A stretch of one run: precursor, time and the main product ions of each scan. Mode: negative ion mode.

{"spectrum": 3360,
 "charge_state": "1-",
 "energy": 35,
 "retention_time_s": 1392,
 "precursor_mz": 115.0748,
 "peak_list": {"115.075": 100,"59.984": 30,"71.049": 20,"71.012": 12,"73.039": 8}}

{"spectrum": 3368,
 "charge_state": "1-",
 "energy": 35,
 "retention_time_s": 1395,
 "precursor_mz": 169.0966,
 "peak_list": {"169.097": 100,"71.012": 8,"125.096": 5,"91.053": 3,"95.053": 3,"119.029": 3}}

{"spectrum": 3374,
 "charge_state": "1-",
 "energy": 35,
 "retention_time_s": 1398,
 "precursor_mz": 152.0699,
 "peak_list": {"79.956": 100,"122.036": 51,"80.963": 49,"152.070": 48,"61.919": 35,"95.888": 30,"81.946": 29,"66.913": 29,"59.003": 27,"52.028": 25}}

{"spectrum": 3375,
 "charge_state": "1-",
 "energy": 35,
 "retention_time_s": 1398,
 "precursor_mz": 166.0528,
 "peak_list": {"166.053": 100,"79.956": 35,"80.964": 2}}

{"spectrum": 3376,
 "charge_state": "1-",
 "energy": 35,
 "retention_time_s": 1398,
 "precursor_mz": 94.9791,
 "peak_list": {"76.968": 100,"94.979": 50}}

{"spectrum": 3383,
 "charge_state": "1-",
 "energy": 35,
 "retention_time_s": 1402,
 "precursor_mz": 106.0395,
 "peak_list": {"106.040": 100,"64.018": 12,"65.013": 11,"79.029": 2}}

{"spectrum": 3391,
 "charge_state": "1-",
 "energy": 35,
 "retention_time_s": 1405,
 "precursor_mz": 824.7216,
 "peak_list": {"612.793": 100,"506.829": 42,"626.306": 18,"242.256": 18,"397.230": 17}}

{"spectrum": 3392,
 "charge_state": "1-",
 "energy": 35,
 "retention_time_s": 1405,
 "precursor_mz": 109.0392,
 "peak_list": {"83.049": 100,"52.687": 78,"59.073": 74,"91.895": 72,"90.788": 70,"54.212": 69,"52.666": 67}}

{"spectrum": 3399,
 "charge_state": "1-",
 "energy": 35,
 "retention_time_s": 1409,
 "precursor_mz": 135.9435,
 "peak_list": {"109.940": 100,"135.943": 71}}

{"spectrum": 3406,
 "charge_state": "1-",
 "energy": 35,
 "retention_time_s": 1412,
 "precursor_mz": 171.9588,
 "peak_list": {"65.994": 100,"95.930": 34,"94.002": 32,"113.982": 28}}

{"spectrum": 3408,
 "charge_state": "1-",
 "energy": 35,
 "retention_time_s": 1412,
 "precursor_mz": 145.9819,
 "peak_list": {"105.044": 100,"120.143": 78,"50.007": 41}}

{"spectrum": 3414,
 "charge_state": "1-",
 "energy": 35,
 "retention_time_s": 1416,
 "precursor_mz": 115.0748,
 "peak_list": {"115.075": 100,"71.012": 25,"71.049": 17,"59.984": 16,"73.039": 7}}

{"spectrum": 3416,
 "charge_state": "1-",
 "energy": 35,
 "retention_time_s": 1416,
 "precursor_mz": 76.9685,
 "peak_list": {"76.969": 100,"59.966": 1,"58.970": 1}}

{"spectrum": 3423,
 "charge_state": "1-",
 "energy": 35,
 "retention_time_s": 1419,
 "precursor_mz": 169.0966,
 "peak_list": {"169.097": 100,"71.012": 9,"125.095": 6,"128.887": 3,"74.046": 2}}

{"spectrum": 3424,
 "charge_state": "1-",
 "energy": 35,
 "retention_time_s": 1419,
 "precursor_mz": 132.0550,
 "peak_list": {"115.919": 100,"106.039": 6,"61.777": 5,"92.024": 5,"98.279": 5,"58.261": 5,"55.739": 5,"54.235": 4,"67.159": 4}}

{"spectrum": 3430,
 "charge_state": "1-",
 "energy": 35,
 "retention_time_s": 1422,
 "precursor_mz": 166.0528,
 "peak_list": {"166.053": 100,"79.956": 36,"80.964": 3}}

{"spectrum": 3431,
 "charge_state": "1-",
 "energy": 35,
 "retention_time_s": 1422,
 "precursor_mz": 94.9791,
 "peak_list": {"76.968": 100,"94.979": 54}}

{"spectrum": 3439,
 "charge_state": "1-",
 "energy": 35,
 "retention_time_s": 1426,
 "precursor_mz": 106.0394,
 "peak_list": {"106.039": 100,"65.013": 10,"64.018": 8,"91.186": 2}}

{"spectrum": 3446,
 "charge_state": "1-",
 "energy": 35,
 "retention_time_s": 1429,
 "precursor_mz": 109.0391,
 "peak_list": {"78.958": 100,"68.013": 95,"71.027": 80,"62.890": 74}}

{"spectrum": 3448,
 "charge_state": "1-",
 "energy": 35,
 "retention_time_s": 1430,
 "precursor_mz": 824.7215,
 "peak_list": {"612.794": 100,"506.829": 46,"400.865": 22,"793.326": 18,"647.405": 17,"199.085": 15,"169.149": 13}}

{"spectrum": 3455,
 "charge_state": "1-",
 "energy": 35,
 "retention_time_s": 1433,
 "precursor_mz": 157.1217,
 "peak_list": {"157.122": 100,"113.059": 15,"130.040": 5,"94.991": 3,"134.972": 3,"113.096": 3,"119.965": 2,"107.059": 2,"65.013": 2,"145.083": 2}}

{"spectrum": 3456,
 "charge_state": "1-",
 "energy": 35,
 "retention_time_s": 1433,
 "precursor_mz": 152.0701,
 "peak_list": {"79.956": 100,"152.070": 66,"122.035": 33,"109.846": 29,"57.996": 21}}

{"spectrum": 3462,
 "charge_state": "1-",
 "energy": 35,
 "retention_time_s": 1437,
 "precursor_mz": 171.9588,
 "peak_list": {"65.995": 100,"118.898": 22,"156.998": 22,"159.951": 22,"61.008": 20,"111.075": 20}}

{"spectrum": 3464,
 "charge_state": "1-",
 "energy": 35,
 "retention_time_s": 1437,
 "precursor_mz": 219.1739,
 "peak_list": {"219.174": 100,"163.808": 2,"125.121": 2,"109.891": 1}}

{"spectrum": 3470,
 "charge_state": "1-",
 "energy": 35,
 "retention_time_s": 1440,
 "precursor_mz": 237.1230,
 "peak_list": {"237.123": 100,"193.133": 16,"135.118": 1,"73.073": 1,"77.877": 1}}

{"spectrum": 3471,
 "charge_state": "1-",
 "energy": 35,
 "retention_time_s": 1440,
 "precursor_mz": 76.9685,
 "peak_list": {"76.968": 100,"59.984": 1}}

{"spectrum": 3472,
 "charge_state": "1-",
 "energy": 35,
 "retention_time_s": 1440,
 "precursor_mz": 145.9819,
 "peak_list": {"108.976": 100,"91.892": 97,"122.872": 92}}

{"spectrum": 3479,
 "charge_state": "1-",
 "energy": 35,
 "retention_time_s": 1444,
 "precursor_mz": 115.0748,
 "peak_list": {"115.075": 100,"71.012": 22,"71.049": 20,"59.984": 15}}

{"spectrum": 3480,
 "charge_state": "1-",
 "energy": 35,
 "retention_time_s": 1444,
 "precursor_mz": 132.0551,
 "peak_list": {"115.919": 100,"106.039": 14,"65.013": 13,"91.028": 9,"92.024": 6,"118.839": 5,"116.889": 4}}

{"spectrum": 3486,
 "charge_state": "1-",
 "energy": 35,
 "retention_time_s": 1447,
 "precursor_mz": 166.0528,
 "peak_list": {"166.053": 100,"79.956": 34,"80.964": 3}}

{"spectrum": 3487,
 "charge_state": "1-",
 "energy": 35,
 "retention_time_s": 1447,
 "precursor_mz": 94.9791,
 "peak_list": {"76.968": 100,"94.979": 56}}

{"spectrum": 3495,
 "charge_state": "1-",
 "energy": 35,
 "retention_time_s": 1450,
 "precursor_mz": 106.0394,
 "peak_list": {"106.039": 100,"65.013": 12,"64.018": 10,"87.098": 1}}

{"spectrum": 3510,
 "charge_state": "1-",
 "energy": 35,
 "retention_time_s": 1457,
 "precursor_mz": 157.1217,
 "peak_list": {"157.122": 100,"113.059": 14,"130.039": 5,"134.971": 3,"94.991": 2,"131.173": 2,"122.085": 2,"72.026": 2,"67.938": 2}}

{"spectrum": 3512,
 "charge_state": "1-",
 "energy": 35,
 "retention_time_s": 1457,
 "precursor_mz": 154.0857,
 "peak_list": {"154.086": 100,"127.050": 8,"90.090": 6,"108.196": 6,"117.501": 6,"141.217": 6,"51.821": 6,"57.180": 5,"56.448": 5}}

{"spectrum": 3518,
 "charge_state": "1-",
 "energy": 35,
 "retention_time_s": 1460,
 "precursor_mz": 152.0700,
 "peak_list": {"152.070": 100,"79.956": 91,"53.948": 57,"61.958": 45}}

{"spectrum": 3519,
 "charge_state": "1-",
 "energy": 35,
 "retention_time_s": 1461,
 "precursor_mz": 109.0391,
 "peak_list": {"83.049": 100,"85.351": 81,"68.646": 78}}

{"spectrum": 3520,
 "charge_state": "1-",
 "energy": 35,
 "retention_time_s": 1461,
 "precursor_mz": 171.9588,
 "peak_list": {"65.995": 100,"86.023": 21,"77.064": 20,"60.999": 20,"99.975": 19}}

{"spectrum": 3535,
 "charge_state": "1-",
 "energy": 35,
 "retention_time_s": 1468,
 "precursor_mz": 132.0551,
 "peak_list": {"115.919": 100,"106.040": 20,"91.028": 8,"53.062": 6}}

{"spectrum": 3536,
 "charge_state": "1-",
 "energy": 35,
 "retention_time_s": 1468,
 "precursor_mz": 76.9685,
 "peak_list": {"76.969": 100,"59.966": 1}}

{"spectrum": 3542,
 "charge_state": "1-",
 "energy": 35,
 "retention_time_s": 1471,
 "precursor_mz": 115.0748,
 "peak_list": {"115.075": 100,"71.012": 15,"59.984": 14,"71.049": 13,"73.039": 6}}

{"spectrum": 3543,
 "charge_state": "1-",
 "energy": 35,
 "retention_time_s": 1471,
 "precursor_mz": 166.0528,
 "peak_list": {"166.053": 100,"79.956": 34,"80.964": 3}}

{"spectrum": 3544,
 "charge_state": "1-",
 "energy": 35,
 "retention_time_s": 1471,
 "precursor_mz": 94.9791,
 "peak_list": {"76.969": 100,"94.979": 61}}

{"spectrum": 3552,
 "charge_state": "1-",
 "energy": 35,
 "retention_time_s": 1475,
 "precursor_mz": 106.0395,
 "peak_list": {"106.040": 100,"65.013": 12,"64.018": 11,"79.028": 2,"66.933": 1,"100.029": 1}}

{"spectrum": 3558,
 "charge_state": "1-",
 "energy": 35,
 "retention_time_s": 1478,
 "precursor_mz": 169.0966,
 "peak_list": {"169.097": 100,"71.012": 7,"125.096": 4,"68.012": 3,"82.028": 2,"75.883": 2}}

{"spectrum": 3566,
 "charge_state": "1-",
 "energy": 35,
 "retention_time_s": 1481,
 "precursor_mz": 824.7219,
 "peak_list": {"612.796": 100,"506.831": 31,"188.938": 17,"423.057": 16,"294.897": 16,"400.199": 15,"200.050": 13,"283.975": 12,"60.910": 12,"85.096": 12}}

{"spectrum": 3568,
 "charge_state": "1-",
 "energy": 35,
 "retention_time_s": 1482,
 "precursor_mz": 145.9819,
 "peak_list": {"105.044": 100,"71.102": 72,"63.054": 65}}

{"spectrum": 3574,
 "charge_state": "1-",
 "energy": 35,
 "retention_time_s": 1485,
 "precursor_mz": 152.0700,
 "peak_list": {"79.956": 100,"152.070": 72,"80.964": 61}}

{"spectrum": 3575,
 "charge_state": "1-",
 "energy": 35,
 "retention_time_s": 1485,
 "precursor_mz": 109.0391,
 "peak_list": {"91.385": 100}}

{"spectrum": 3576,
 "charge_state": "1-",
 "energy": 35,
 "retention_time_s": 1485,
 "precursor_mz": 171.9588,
 "peak_list": {"65.995": 100,"150.939": 18,"65.881": 16,"65.998": 14}}

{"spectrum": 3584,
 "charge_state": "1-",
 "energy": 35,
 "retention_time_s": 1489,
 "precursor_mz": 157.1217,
 "peak_list": {"157.122": 100,"113.059": 11,"134.972": 5,"130.039": 5,"65.013": 2,"119.062": 2}}

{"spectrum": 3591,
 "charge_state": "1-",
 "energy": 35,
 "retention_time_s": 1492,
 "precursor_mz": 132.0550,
 "peak_list": {"115.919": 100,"106.039": 10,"65.013": 7,"123.935": 6,"69.989": 5}}

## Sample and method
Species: Mus musculus
Instrument: Thermo Q Exactive Orbitrap
Genotype: wild type
Method: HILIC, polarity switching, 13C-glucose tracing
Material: placenta
Sample: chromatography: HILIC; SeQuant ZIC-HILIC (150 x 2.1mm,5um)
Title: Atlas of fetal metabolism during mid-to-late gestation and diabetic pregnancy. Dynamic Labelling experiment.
